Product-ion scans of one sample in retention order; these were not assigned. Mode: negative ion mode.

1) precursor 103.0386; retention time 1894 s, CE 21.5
M/Z | I
57.033 | 100
59.049 | 21
61.920 | 4
103.039 | 25

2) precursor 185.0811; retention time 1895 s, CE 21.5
M/Z | I
113.060 | 7
123.080 | 9
125.096 | 34
140.899 | 79
141.055 | 7
141.091 | 81
149.024 | 7
156.894 | 100
167.070 | 7
185.081 | 74

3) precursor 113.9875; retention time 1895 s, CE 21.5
M/Z | I
57.033 | 3
59.049 | 6
68.994 | 100
69.998 | 82
97.930 | 3
113.988 | 20

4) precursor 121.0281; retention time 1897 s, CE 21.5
M/Z | I
51.008 | 2
94.028 | 3
116.118 | 2
121.028 | 100

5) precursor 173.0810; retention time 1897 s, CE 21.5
M/Z | I
59.012 | 4
76.957 | 4
78.953 | 6
111.080 | 52
112.984 | 9
127.111 | 4
129.054 | 3
129.091 | 5
129.879 | 5
173.081 | 100

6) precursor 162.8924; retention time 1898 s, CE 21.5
M/Z | I
101.923 | 1
118.991 | 6
119.012 | 1
119.049 | 8
135.008 | 2
162.893 | 100

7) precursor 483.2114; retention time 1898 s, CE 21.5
M/Z | I
52.060 | 13
112.984 | 57
115.919 | 41
158.974 | 100
199.851 | 13
212.910 | 26
213.910 | 29
225.241 | 11
309.901 | 32
310.899 | 14

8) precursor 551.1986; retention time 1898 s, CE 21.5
M/Z | I
68.994 | 10
112.984 | 100

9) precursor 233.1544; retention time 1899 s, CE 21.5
M/Z | I
112.984 | 11
138.999 | 34
157.884 | 4
158.893 | 4
159.893 | 3
188.942 | 8
200.866 | 4
200.939 | 14
201.940 | 14
233.152 | 100

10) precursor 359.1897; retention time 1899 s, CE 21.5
M/Z | I
85.055 | 24
112.984 | 52
233.165 | 100
290.829 | 22
295.181 | 66
344.326 | 25

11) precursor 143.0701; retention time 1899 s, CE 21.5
M/Z | I
71.024 | 100
99.044 | 29
113.925 | 42
143.070 | 32

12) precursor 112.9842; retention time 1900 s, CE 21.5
M/Z | I
59.049 | 2
68.994 | 100
69.907 | 2
112.984 | 11

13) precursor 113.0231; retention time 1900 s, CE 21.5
M/Z | I
57.033 | 1
59.049 | 2
68.994 | 100

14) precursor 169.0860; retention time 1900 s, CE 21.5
M/Z | I
64.096 | 2
71.049 | 9
81.063 | 3
83.049 | 4
97.065 | 6
123.080 | 4
125.060 | 5
125.096 | 100
126.100 | 3
169.086 | 41

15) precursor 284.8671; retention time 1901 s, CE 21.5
M/Z | I
70.071 | 4
70.075 | 19
92.048 | 2
112.984 | 13
158.889 | 10
214.823 | 2
252.877 | 100
275.126 | 2
278.874 | 3
284.867 | 3

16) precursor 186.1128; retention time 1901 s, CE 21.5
M/Z | I
112.984 | 3
125.096 | 57
142.094 | 3
142.122 | 2
142.898 | 10
143.070 | 2
148.864 | 2
158.892 | 14
186.113 | 100

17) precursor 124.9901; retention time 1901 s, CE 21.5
M/Z | I
96.959 | 100
102.108 | 9
124.990 | 74

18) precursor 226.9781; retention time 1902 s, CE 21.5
M/Z | I
68.994 | 8
112.984 | 100

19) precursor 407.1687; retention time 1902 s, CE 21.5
M/Z | I
50.994 | 3
68.994 | 9
112.984 | 100
193.948 | 3
400.466 | 3

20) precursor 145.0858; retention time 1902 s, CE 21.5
M/Z | I
83.049 | 22
99.080 | 10
99.924 | 4
100.932 | 38
101.059 | 22
101.932 | 4
115.919 | 100
116.919 | 13
116.927 | 5
145.086 | 17

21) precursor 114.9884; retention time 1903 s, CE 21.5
M/Z | I
68.994 | 100
71.012 | 15
71.049 | 6
97.930 | 10
99.924 | 63
111.995 | 4
114.988 | 12

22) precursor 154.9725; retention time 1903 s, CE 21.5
M/Z | I
58.990 | 11
60.986 | 30
68.994 | 21
89.896 | 1
110.942 | 1
111.008 | 1
111.044 | 2
111.080 | 7
112.984 | 100
154.973 | 2

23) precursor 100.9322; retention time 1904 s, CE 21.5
M/Z | I
57.033 | 1
60.929 | 2
69.934 | 4
69.938 | 15
100.932 | 100

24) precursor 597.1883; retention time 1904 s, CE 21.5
M/Z | I
68.994 | 3
91.020 | 4
100.932 | 17
112.984 | 10
115.919 | 43
130.993 | 3
158.975 | 100
309.899 | 8
310.903 | 8
378.735 | 4

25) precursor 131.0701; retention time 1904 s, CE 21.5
M/Z | I
85.064 | 47
87.039 | 13
87.044 | 100
99.924 | 28
113.925 | 36
131.070 | 79

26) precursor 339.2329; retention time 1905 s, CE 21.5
M/Z | I
163.112 | 4
339.233 | 100

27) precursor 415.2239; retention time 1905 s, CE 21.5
M/Z | I
53.061 | 22
107.880 | 20
112.984 | 25
151.847 | 20
200.850 | 33
212.910 | 100
213.911 | 67
216.844 | 24
241.913 | 27
298.848 | 33

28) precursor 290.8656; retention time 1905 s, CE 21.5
M/Z | I
77.884 | 1
112.984 | 2
164.888 | 12
177.227 | 1
258.835 | 2
258.876 | 100
274.788 | 2
281.968 | 1
290.866 | 3

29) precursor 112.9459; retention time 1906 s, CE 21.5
M/Z | I
59.049 | 2
68.994 | 100
69.094 | 4

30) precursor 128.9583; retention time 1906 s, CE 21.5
M/Z | I
71.925 | 21
80.033 | 22
85.028 | 100
102.949 | 20

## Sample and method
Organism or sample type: Solanum lycopersicum
Instrument: Thermo Q Exactive Plus Orbitrap
Strain: Moneymaker
Treatment: hypoxia (48 h waterlogging)
Method: C30 reversed phase, negative mode
Extract: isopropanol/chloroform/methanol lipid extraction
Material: roots
This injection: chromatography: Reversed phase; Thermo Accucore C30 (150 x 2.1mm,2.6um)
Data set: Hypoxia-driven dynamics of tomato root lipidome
